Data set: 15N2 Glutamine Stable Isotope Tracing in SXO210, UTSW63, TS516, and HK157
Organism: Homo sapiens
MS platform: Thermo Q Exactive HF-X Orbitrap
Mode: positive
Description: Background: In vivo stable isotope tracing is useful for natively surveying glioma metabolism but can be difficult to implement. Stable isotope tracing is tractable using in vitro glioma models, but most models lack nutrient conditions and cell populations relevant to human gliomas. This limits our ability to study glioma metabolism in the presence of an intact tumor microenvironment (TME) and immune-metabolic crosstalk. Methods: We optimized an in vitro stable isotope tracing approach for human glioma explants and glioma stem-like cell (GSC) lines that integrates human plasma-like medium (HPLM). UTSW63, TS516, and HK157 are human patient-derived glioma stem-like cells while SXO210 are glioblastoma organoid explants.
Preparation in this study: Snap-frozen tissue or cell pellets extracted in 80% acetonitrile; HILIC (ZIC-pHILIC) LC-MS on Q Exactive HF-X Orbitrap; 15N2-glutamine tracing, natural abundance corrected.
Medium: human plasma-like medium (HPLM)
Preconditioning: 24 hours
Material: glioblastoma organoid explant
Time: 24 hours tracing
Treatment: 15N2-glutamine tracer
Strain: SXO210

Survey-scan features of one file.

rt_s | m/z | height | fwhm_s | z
249 | 314.180 | 3.9e5 | 12 | 1
249 | 334.273 | 2.0e5 | 15 | 1
249 | 200.237 | 1.3e5 | 15 | -
249 | 230.247 | 1.1e5 | 20 | -
249 | 174.112 | 1.0e5 | 30 | -
249 | 249.123 | 8.8e4 | 27 | -
249 | 96.044 | 8.7e4 | 37 | -
249 | 124.076 | 6.8e4 | 13 | -
249 | 280.120 | 3.9e4 | 13 | -
249 | 87.092 | 3.2e4 | 12 | -
250 | 758.566 | 1.8e5 | 5 | -
250 | 732.552 | 1.6e5 | 7 | -
250 | 249.144 | 7.0e4 | 14 | -
250 | 296.101 | 5.4e4 | 12 | -
250 | 193.122 | 4.8e4 | 30 | -
250 | 142.122 | 3.5e4 | 12 | -
250 | 129.078 | 3.4e4 | 9 | -
251 | 99.055 | 6.7e5 | 200 | -
251 | 206.102 | 9.2e4 | 12 | -
251 | 196.096 | 7.6e4 | 9 | -
251 | 121.065 | 4.0e4 | 10 | -
251 | 614.481 | 3.0e4 | 7 | -
252 | 150.116 | 1.4e5 | 17 | -
252 | 203.138 | 1.1e5 | 12 | -
252 | 110.060 | 8.0e4 | 27 | -
252 | 150.147 | 7.7e4 | 28 | -
252 | 235.912 | 7.0e4 | 20 | -
252 | 245.198 | 6.6e4 | 8 | -
252 | 176.127 | 5.5e4 | 9 | -
252 | 129.066 | 5.4e4 | 23 | -
252 | 150.118 | 5.3e4 | 20 | -
252 | 143.118 | 5.2e4 | 35 | -
252 | 101.059 | 5.0e4 | 8 | -
252 | 529.412 | 3.7e4 | 14 | -
253 | 146.081 | 9.1e4 | 31 | -
253 | 112.061 | 8.4e4 | 7 | -
253 | 248.149 | 6.2e4 | 20 | -
253 | 194.084 | 5.9e4 | 33 | -
253 | 570.455 | 5.3e4 | 56 | -
253 | 122.096 | 4.6e4 | 21 | -
253 | 512.413 | 4.6e4 | 29 | -
253 | 72.081 | 3.6e4 | 14 | -
254 | 204.122 | 1.9e5 | 13 | -
254 | 246.169 | 1.9e5 | 17 | -
254 | 251.159 | 1.0e5 | 7 | -
254 | 172.096 | 4.8e4 | 21 | -
254 | 115.123 | 3.2e4 | 9 | -
257 | 115.094 | 4.9e4 | 38 | -
257 | 252.143 | 3.1e4 | 12 | -
258 | 237.200 | 3.2e5 | 28 | 2
258 | 212.100 | 9.2e4 | 22 | -
258 | 152.116 | 3.9e4 | 17 | -
258 | 207.159 | 3.9e4 | 19 | -
258 | 131.118 | 3.8e4 | 15 | -
259 | 205.118 | 1.1e5 | 14 | -
259 | 150.078 | 7.4e4 | 36 | -
259 | 430.378 | 6.1e4 | 31 | -
259 | 405.198 | 4.4e4 | 37 | -
259 | 234.132 | 4.2e4 | 7 | -
259 | 759.568 | 3.4e4 | 8 | -
259 | 388.125 | 3.3e4 | 17 | -
260 | 304.210 | 5.1e4 | 10 | -
260 | 169.001 | 5.0e4 | 12 | -
260 | 503.375 | 4.1e4 | 14 | -
260 | 123.080 | 3.1e4 | 9 | -
261 | 152.070 | 3.2e5 | 12 | -
261 | 141.113 | 2.0e5 | 9 | -
261 | 118.064 | 1.0e5 | 21 | -
261 | 212.101 | 7.8e4 | 13 | -
261 | 394.351 | 4.9e4 | 55 | -
261 | 400.243 | 4.7e4 | 20 | -
261 | 137.071 | 4.2e4 | 15 | -
263 | 180.981 | 4.0e4 | 29 | -
263 | 152.948 | 3.1e4 | 14 | -
264 | 241.203 | 9.2e4 | 31 | -
264 | 283.174 | 5.8e4 | 51 | -
264 | 117.066 | 5.8e4 | 9 | -
264 | 190.049 | 5.7e4 | 19 | -
264 | 208.107 | 4.7e4 | 28 | -
264 | 252.048 | 4.2e4 | 13 | -
264 | 191.092 | 3.9e4 | 12 | -
264 | 169.097 | 3.7e4 | 12 | -
265 | 129.102 | 4.0e4 | 13 | -
265 | 614.481 | 3.8e4 | 16 | -
265 | 410.346 | 3.4e4 | 9 | -
266 | 132.065 | 7.1e4 | 21 | -
266 | 166.107 | 5.2e4 | 19 | -
266 | 648.393 | 4.1e4 | 22 | -
266 | 506.203 | 4.1e4 | 37 | -
266 | 547.402 | 3.5e4 | 7 | -
266 | 181.014 | 3.3e4 | 15 | -
266 | 108.080 | 3.2e4 | 8 | -
267 | 159.076 | 5.4e4 | 15 | -
267 | 195.087 | 3.6e4 | 10 | -
267 | 244.932 | 3.4e4 | 15 | -
268 | 116.107 | 3.3e5 | 12 | -
268 | 141.065 | 7.8e4 | 33 | -
268 | 138.055 | 6.8e4 | 12 | -
268 | 250.177 | 6.7e4 | 33 | -
268 | 334.337 | 4.7e4 | 7 | -
